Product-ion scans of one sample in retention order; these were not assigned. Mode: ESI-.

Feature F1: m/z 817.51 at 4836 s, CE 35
255.38 100
537.28 999
538.42 125
561.41 563
562.33 48
566.05 56
582.39 37
653.96 39
755.75 33
771.06 109
772.86 34
786.02 34
799.24 77
800.31 64

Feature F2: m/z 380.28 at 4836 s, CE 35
181.20 26
225.43 33
291.37 70
312.39 20
319.27 999
320.45 27
327.28 165
335.42 893
345.37 191
352.27 71
353.38 33
362.25 250
363.39 453

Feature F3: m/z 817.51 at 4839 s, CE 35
521.31 23
537.27 999
538.37 54
561.42 463
562.24 30
579.34 50
748.71 24
757.33 65
763.60 24
770.86 40
772.99 41
774.14 26
798.15 41
799.28 32

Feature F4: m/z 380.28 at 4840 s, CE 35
193.24 28
291.41 24
301.23 49
308.24 22
319.28 888
320.43 37
327.29 151
335.30 999
336.41 52
345.25 305
352.51 61
361.15 32
362.27 212
363.27 690

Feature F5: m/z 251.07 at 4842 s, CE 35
121.12 22
177.25 27
189.18 60
203.49 42
205.24 82
206.98 217
208.12 92
209.18 102
219.38 21
221.14 33
222.18 64
223.25 97
233.10 95
251.01 999

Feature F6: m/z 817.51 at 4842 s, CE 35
305.91 34
485.05 57
537.38 999
538.31 122
561.34 915
562.06 59
629.95 64
713.34 36
753.70 59
755.03 26
771.14 53
772.84 35
781.46 89
799.59 32

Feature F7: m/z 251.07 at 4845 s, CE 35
93.95 18
137.08 17
146.00 18
149.03 24
192.28 30
203.51 17
207.11 157
208.12 84
222.05 35
223.21 139
231.16 39
233.09 191
235.07 26
251.12 999

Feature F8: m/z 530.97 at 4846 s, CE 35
240.65 233
280.99 999
331.06 958
380.97 295
434.33 227
457.20 226
471.52 278
484.21 447
486.64 261
487.75 243
494.27 393
511.02 222
512.57 405
513.22 354

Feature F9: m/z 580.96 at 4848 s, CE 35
168.95 284
281.00 999
313.14 463
330.96 654
448.18 280
484.25 535
518.57 381
520.89 693
522.41 408
534.26 344
537.36 755
545.25 359
562.42 457
563.58 372

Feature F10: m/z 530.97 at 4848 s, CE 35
280.89 899
331.06 845
381.03 999
434.23 766
440.42 270
446.36 254
451.16 456
459.97 257
471.30 588
479.46 317
486.49 482
494.21 762
512.52 552
513.23 393

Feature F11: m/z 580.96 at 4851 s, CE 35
218.84 276
280.99 999
281.99 208
318.92 195
331.04 332
337.28 165
485.39 167
501.16 206
501.80 158
516.82 174
521.26 236
523.16 168
535.03 390
563.67 477

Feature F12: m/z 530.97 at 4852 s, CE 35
269.13 414
281.02 783
331.12 999
433.68 296
434.46 929
449.29 320
463.03 529
484.51 519
494.32 579
494.96 311
503.48 359
511.23 338
512.08 498
513.14 410

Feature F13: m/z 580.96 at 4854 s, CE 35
269.10 320
281.01 495
318.92 550
330.99 999
336.24 268
380.95 938
439.48 387
516.89 332
534.24 380
538.40 352
545.05 371
560.96 269
563.41 430
571.86 366

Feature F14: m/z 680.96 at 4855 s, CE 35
370.21 578
430.99 403
480.85 504
530.92 412
592.93 415
596.95 716
603.40 776
607.26 383
610.88 438
621.02 678
637.41 396
650.45 394
662.45 999
663.07 427

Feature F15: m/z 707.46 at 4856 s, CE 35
277.27 632
279.19 999
404.95 41
445.25 151
447.30 80
518.69 42
622.98 70
639.33 60
640.80 52
661.46 38
662.93 55
664.16 29
688.71 57
689.36 79

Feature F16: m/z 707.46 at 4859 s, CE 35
277.29 679
279.28 999
409.52 25
445.30 103
447.47 87
533.40 40
638.85 25
643.05 30
650.42 22
663.31 53
686.95 28
689.24 130

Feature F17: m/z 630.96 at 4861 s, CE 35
319.03 127
330.94 309
381.03 134
388.38 234
485.38 999
541.48 172
560.76 140
565.73 139
585.13 169
586.30 255
587.17 606
594.37 178
612.26 479
630.96 262

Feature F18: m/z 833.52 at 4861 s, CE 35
255.34 381
391.37 999
485.45 266
553.25 963
571.28 488
577.41 500
671.19 239
709.04 229
755.63 258
760.18 363
771.96 279
787.35 617
804.12 551
812.98 367

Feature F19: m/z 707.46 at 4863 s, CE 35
219.73 33
277.34 531
279.24 999
280.01 28
339.06 28
427.46 62
447.44 72
453.24 57
663.40 48
667.23 38
670.98 49
686.88 43
688.93 54
690.10 69

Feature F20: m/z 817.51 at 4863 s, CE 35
447.43 63
537.39 999
538.41 235
561.26 846
571.40 31
629.23 31
632.61 32
749.28 40
752.43 114
759.26 43
771.28 61
793.83 72
799.44 77
800.36 38

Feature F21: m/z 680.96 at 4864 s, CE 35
278.37 338
281.27 339
330.67 875
434.84 302
531.04 485
537.02 311
607.06 672
620.24 516
623.16 359
634.78 344
637.35 911
659.74 331
661.10 539
663.06 999

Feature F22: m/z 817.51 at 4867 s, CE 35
281.26 28
458.41 27
485.27 26
537.42 999
538.46 138
555.53 50
561.31 534
562.45 75
579.48 44
653.65 41
771.49 38
781.18 32
796.99 47
800.33 49

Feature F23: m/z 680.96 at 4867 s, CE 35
279.52 367
281.08 999
319.09 301
331.11 632
368.81 271
393.69 321
425.30 370
430.74 245
451.09 350
479.36 353
606.45 329
619.61 262
622.28 300
663.30 591

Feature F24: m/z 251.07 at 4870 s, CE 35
97.14 35
121.15 36
123.03 21
165.07 24
179.06 44
195.20 72
205.17 25
207.08 163
208.13 54
209.19 29
222.16 35
223.01 231
232.88 42
251.13 999

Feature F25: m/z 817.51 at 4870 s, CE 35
484.96 34
537.34 999
538.41 121
539.39 51
555.35 58
561.36 591
562.39 29
681.94 24
729.30 43
733.26 29
758.03 74
771.10 91
781.18 52
798.55 32

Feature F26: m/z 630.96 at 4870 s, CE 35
356.35 95
381.02 161
460.35 87
485.35 999
491.15 98
572.00 99
584.29 318
585.34 183
587.16 767
594.23 221
596.33 101
612.73 312
613.34 167
620.94 95

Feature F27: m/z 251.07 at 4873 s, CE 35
85.05 19
96.87 62
150.03 21
165.18 54
169.22 17
194.12 29
195.09 71
207.31 172
208.23 15
209.20 138
222.91 252
233.29 208
235.24 42
251.15 999

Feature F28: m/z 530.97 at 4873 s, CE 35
169.03 317
281.07 999
331.09 421
381.14 596
434.31 482
445.17 354
479.03 349
484.19 654
485.32 624
486.28 345
501.14 623
509.27 286
512.16 770
513.27 868

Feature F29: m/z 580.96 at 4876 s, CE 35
219.01 310
268.88 342
281.04 895
331.10 637
365.51 344
380.97 658
431.04 731
485.24 576
493.33 240
534.09 461
535.16 999
536.41 341
537.58 286
571.42 359

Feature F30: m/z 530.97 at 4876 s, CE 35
168.85 575
281.07 489
331.07 999
339.27 627
381.16 581
419.02 458
435.61 379
466.58 681
470.39 403
473.42 505
494.51 560
495.72 644
512.32 964
513.32 563

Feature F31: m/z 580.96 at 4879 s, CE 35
218.97 448
281.03 273
319.19 506
331.01 999
353.21 225
381.05 813
449.03 342
491.25 289
535.36 266
536.53 378
537.36 302
541.08 182
562.38 762
563.40 781

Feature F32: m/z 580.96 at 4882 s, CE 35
281.05 420
318.78 217
331.10 423
381.11 999
445.22 190
501.77 191
520.81 274
523.66 311
535.29 325
537.02 298
537.75 255
545.24 280
562.19 223
563.31 322

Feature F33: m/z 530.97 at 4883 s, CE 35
269.16 393
281.01 500
282.06 310
331.15 999
381.10 222
434.32 429
435.21 365
471.48 269
486.63 424
494.04 256
495.21 199
496.36 242
512.46 230
513.59 528

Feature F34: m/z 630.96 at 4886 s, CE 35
227.91 289
281.04 184
311.47 165
331.10 568
339.33 349
381.11 194
477.66 195
485.49 999
573.41 261
584.80 224
587.11 870
611.06 276
613.13 300
613.94 240

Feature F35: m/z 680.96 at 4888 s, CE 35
275.07 492
279.16 564
280.58 276
318.99 577
325.27 263
431.04 691
445.16 365
476.24 307
524.17 256
592.02 263
622.43 276
661.08 514
662.45 999
663.73 589

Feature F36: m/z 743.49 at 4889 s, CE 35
255.23 55
256.45 73
278.30 51
280.35 30
507.44 85
508.27 116
509.36 284
670.82 26
681.02 999
683.10 30
698.76 56
700.95 45
722.94 28
724.67 49

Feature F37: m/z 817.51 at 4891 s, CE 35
537.40 999
538.21 54
551.42 49
561.28 692
562.41 78
580.60 81
722.84 27
725.82 42
730.95 47
733.09 32
771.17 92
776.98 28
798.81 79
799.92 63

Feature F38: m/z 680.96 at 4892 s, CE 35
251.32 243
281.04 388
319.17 464
331.15 266
438.16 346
449.82 287
562.86 262
589.86 468
611.83 365
634.76 999
636.46 415
647.06 363
660.75 264
662.72 953

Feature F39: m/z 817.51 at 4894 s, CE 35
299.00 22
457.40 108
488.12 24
537.27 999
538.33 169
561.46 448
562.38 127
579.29 57
724.95 20
757.54 38
771.04 58
773.46 26
774.68 29

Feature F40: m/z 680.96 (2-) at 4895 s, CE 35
280.59 649
281.21 830
319.03 548
331.14 672
381.10 999
405.30 427
423.27 751
425.74 435
432.27 507
531.20 567
645.43 410
648.65 692
661.00 594
663.28 970

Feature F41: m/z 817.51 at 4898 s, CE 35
279.30 49
487.30 43
529.24 28
537.37 999
538.47 32
561.21 350
562.58 26
593.91 39
680.71 26
771.27 29
781.67 60
796.84 29
798.57 27
800.28 27

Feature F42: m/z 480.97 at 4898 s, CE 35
169.03 344
281.03 600
331.12 609
393.66 219
407.20 246
408.43 225
419.61 653
434.48 207
435.55 256
436.27 419
437.28 837
462.25 719
463.37 999
464.77 541

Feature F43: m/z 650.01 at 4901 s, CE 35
477.53 242
485.24 281
531.29 259
543.32 225
560.13 325
586.74 245
593.14 242
603.63 850
605.89 771
613.43 440
630.32 327
631.06 245
631.78 999
650.10 331

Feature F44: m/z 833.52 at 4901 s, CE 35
255.37 558
297.13 131
391.18 186
411.44 138
423.16 154
485.24 206
553.57 851
554.51 189
555.52 159
576.97 167
738.72 247
742.37 141
743.31 136
787.34 999

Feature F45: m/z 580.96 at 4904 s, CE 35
269.30 224
280.93 623
331.06 888
375.52 208
381.09 986
475.74 268
508.46 186
517.20 198
519.58 218
535.48 203
537.01 999
545.15 290
562.28 236
563.33 789

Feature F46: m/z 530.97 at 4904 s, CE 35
219.14 336
281.04 801
331.07 999
340.28 422
379.35 337
381.10 304
434.27 410
470.47 429
471.40 453
484.19 274
494.18 390
511.66 294
512.42 426
513.39 622

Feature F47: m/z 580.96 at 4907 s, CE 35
281.01 669
331.18 246
381.06 999
435.17 180
484.21 187
521.23 368
534.10 315
535.01 191
537.36 255
538.38 202
544.40 196
546.30 225
561.14 309
563.37 382

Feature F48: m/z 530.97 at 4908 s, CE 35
218.96 366
257.09 300
269.13 658
281.06 999
331.08 470
381.11 705
429.31 419
431.06 295
434.33 488
485.11 461
487.54 458
507.13 356
512.04 608
512.89 375

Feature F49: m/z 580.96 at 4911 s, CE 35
253.08 185
281.05 334
331.15 200
381.00 288
402.37 234
408.30 230
497.11 183
518.05 187
518.96 185
523.67 270
533.81 209
536.09 308
562.51 532
563.48 999

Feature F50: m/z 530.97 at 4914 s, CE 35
219.04 184
269.19 205
281.11 999
331.14 532
381.08 534
431.22 165
434.32 348
471.75 199
479.34 262
486.10 491
494.10 473
496.50 183
503.57 162
512.88 638

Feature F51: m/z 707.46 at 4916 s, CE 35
277.36 674
279.31 999
419.47 22
445.17 120
447.43 71
484.97 25
638.71 32
641.01 38
661.95 33
663.04 28
671.47 57
684.13 71
687.15 35
702.98 20

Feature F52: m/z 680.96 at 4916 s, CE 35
279.22 236
331.02 717
381.06 501
430.50 197
481.09 604
485.39 174
624.47 232
626.41 986
634.50 435
637.52 403
644.09 556
646.78 218
663.41 999
671.02 233

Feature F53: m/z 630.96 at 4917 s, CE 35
281.07 314
331.08 304
354.34 104
430.86 108
458.07 130
475.26 110
485.43 999
503.10 131
572.58 99
584.28 315
586.45 103
587.34 362
611.09 253
612.56 116

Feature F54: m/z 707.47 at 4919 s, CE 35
277.28 616
279.32 999
445.33 140
447.44 42
471.03 24
501.71 24
529.64 25
603.39 21
620.48 35
648.54 23
660.63 40
671.33 21
685.60 33
687.03 58

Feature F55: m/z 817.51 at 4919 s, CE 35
279.10 32
411.08 51
512.06 31
537.40 999
538.32 65
555.34 68
561.35 558
753.15 39
771.70 29
780.54 39

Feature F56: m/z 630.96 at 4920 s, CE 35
219.31 433
281.14 194
329.23 288
331.09 276
358.91 218
431.07 825
434.92 252
485.47 532
488.28 321
585.24 503
587.04 999
612.25 222
613.26 486
626.54 235

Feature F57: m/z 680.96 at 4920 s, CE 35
255.40 395
275.13 905
281.07 999
318.69 734
331.13 639
481.01 523
486.54 344
530.84 361
536.01 414
584.40 570
618.97 752
637.45 430
641.51 469
662.38 662

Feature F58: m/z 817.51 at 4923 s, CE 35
448.10 30
485.99 40
537.27 999
538.53 117
556.29 53
561.22 292
562.04 32
579.32 60
664.68 65
728.05 47
770.84 50
779.73 45
791.14 30
799.12 37

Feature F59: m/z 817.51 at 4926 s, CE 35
537.34 999
537.99 45
541.38 37
555.05 37
561.33 612
562.28 179
562.99 23
579.25 31
673.14 36
756.87 43
772.07 29
799.13 48
801.54 37
817.57 30

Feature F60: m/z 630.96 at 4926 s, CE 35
281.04 500
327.31 199
331.26 436
381.22 289
429.35 239
431.07 283
485.52 606
521.24 217
571.33 232
586.91 999
591.13 257
594.40 181
612.55 448
613.25 671

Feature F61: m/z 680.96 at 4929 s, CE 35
255.50 759
279.26 488
280.92 659
286.76 457
325.08 466
380.92 742
431.30 551
535.33 370
613.01 538
619.00 408
634.67 999
636.43 917
638.12 320
663.44 434

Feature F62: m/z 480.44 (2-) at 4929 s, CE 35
168.91 142
205.17 141
227.89 133
281.15 999
330.94 691
381.05 141
419.28 233
421.25 219
434.83 720
437.39 507
445.24 147
461.15 384
462.48 650
463.45 497

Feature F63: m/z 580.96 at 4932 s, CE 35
280.97 625
331.06 567
333.39 444
381.13 999
473.74 343
519.70 837
521.54 755
522.39 515
534.20 779
535.15 742
537.35 595
555.26 352
561.49 912
562.52 689

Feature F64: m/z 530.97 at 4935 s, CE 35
269.05 385
281.04 999
352.53 330
381.15 367
424.43 408
434.11 451
470.23 466
485.27 551
486.23 387
487.68 350
494.40 899
511.43 308
512.30 854
513.22 333

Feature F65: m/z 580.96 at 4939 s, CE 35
215.11 249
281.10 999
331.11 615
367.05 293
381.10 787
390.80 269
483.71 322
519.12 252
521.41 440
534.38 748
535.34 383
536.21 356
562.52 400
563.47 984

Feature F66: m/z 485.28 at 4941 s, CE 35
280.37 104
281.21 164
282.18 164
397.28 62
423.35 494
429.30 80
430.23 268
431.30 337
441.26 141
468.58 96
469.62 125
470.32 171
471.40 999
472.41 414

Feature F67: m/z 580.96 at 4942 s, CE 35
281.01 999
331.07 357
381.34 476
407.03 410
447.10 346
491.42 434
494.29 339
518.57 552
519.43 322
534.31 532
535.28 601
537.25 638
545.35 527
563.19 420

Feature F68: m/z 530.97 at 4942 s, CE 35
168.94 438
269.13 520
280.85 999
331.22 882
339.24 554
381.11 582
434.18 917
457.45 541
487.23 432
494.41 706
501.10 741
510.95 674
512.35 820
513.28 445

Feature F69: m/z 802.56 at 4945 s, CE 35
432.06 25
456.22 64
472.01 30
675.20 52
741.91 27
742.54 999
748.49 28
756.40 91
784.68 46

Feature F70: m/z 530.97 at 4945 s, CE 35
167.32 212
280.98 639
331.07 999
434.42 251
473.33 183
477.18 289
480.30 187
485.10 486
487.24 498
494.29 542
496.13 679
502.98 267
512.24 556
513.35 408

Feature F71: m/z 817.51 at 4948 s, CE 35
279.42 29
355.09 41
399.29 26
537.34 999
538.39 223
561.28 545
562.49 76
671.63 38
716.57 26
724.61 66
753.18 35
771.31 29
773.30 90
799.50 25

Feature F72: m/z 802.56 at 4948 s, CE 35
472.22 151
515.60 23
549.04 24
566.18 24
714.53 27
715.56 25
742.42 999
747.92 21
756.04 72
756.70 50
773.77 22
784.56 62

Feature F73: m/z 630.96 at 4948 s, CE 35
319.17 525
331.21 574
352.26 379
355.14 441
373.28 414
380.89 456
564.97 577
584.15 841
586.40 999
587.33 347
593.94 783
603.30 375
612.43 906
613.62 507

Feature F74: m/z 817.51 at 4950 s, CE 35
448.09 23
487.28 25
518.19 21
537.30 999
538.05 42
561.34 347
562.26 43
669.09 23
732.90 24
739.23 31
757.61 30
771.22 36
786.73 49
799.97 28

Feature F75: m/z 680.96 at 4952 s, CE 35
279.37 190
281.18 225
381.15 266
418.90 336
431.01 277
438.61 236
451.31 303
493.51 189
579.15 335
593.22 235
617.19 239
645.18 220
662.36 999
663.69 350

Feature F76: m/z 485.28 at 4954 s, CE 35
280.12 404
281.31 264
421.37 168
422.43 448
423.46 66
428.28 162
429.30 405
430.31 306
468.59 81
469.56 443
470.32 999
471.28 538
472.38 63
485.36 82

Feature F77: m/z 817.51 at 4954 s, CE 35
536.66 29
537.42 999
538.33 90
561.27 455
562.21 54
771.35 40
773.01 23
783.29 62
797.09 73
817.59 22

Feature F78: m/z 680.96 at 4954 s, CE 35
251.27 360
277.42 372
279.32 337
280.98 999
331.04 832
366.27 332
381.07 827
431.16 979
441.33 568
491.77 354
493.56 486
636.69 604
644.02 397
662.14 679

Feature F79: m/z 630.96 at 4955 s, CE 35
253.35 393
280.96 862
318.97 327
330.73 374
331.36 419
368.03 313
413.37 359
485.37 589
521.21 306
564.20 503
586.92 999
612.83 531
613.56 529
615.92 388

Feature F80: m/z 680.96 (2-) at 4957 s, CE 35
279.34 511
280.23 443
280.87 424
331.09 348
369.21 495
380.93 927
612.06 396
623.14 449
634.32 369
636.86 607
661.09 999
662.45 970
663.52 737
699.13 391

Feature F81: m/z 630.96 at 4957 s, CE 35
281.13 999
319.05 412
331.19 987
380.00 518
431.17 924
445.08 721
479.35 549
486.50 556
504.08 561
567.49 465
571.42 600
611.02 906
612.16 427
613.40 651

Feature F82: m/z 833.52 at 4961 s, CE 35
241.21 279
255.42 459
279.26 172
297.13 349
391.28 412
553.35 999
554.41 146
555.67 146
571.61 295
577.19 243
635.94 254
669.33 115
748.94 211
786.80 252

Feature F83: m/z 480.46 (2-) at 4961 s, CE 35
159.03 219
168.86 187
218.96 142
253.14 148
281.06 859
330.95 650
419.45 293
435.22 999
437.18 653
461.33 242
462.79 645
463.59 208
464.36 229
480.54 151

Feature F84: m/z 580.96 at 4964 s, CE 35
281.12 715
319.12 457
331.09 637
381.05 656
432.03 372
435.51 420
484.09 973
535.48 794
536.60 723
537.43 999
544.30 814
553.55 443
562.47 598
563.18 895

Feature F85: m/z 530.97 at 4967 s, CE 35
169.11 357
219.16 214
280.93 961
331.21 999
381.05 613
417.51 210
434.20 242
469.32 351
470.08 279
471.39 305
486.20 548
487.04 241
494.60 791
512.31 986

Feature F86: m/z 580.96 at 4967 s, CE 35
281.06 366
305.08 156
309.40 120
331.01 166
381.12 225
490.88 124
518.97 137
534.23 428
535.38 137
536.53 264
537.27 233
545.39 156
562.28 306
563.49 999

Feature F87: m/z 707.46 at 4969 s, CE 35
277.23 601
278.64 82
279.35 999
429.25 26
445.30 102
447.31 108
645.37 28
648.84 31
661.07 39
662.96 44
666.34 27
683.75 31
687.04 79
688.65 44

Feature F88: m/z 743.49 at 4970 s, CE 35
255.48 43
256.20 72
277.29 138
278.12 42
279.26 64
280.46 33
485.40 35
507.42 107
508.37 402
509.34 235
681.00 999
699.12 64
700.99 71
725.04 65

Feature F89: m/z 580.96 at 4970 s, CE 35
269.18 534
280.87 869
330.85 364
381.10 963
465.67 428
509.46 269
521.81 263
526.87 210
527.75 243
535.33 268
536.48 284
544.32 265
562.70 691
563.64 999

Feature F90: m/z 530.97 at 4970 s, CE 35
254.96 174
281.04 999
330.45 232
331.16 499
380.99 709
434.16 447
445.57 197
471.37 198
484.47 244
487.49 171
494.30 513
495.41 335
522.13 233
530.69 243

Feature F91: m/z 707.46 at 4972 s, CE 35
259.32 24
277.29 476
279.27 999
445.38 133
447.23 68
605.18 33
638.84 23
647.63 60
662.93 24
670.98 58
686.99 23
689.61 62

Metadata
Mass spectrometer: LTQ-FT (Thermo Fisher Scientific)
This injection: blank or medium control
Dataset: LC-MS analysis of parsley
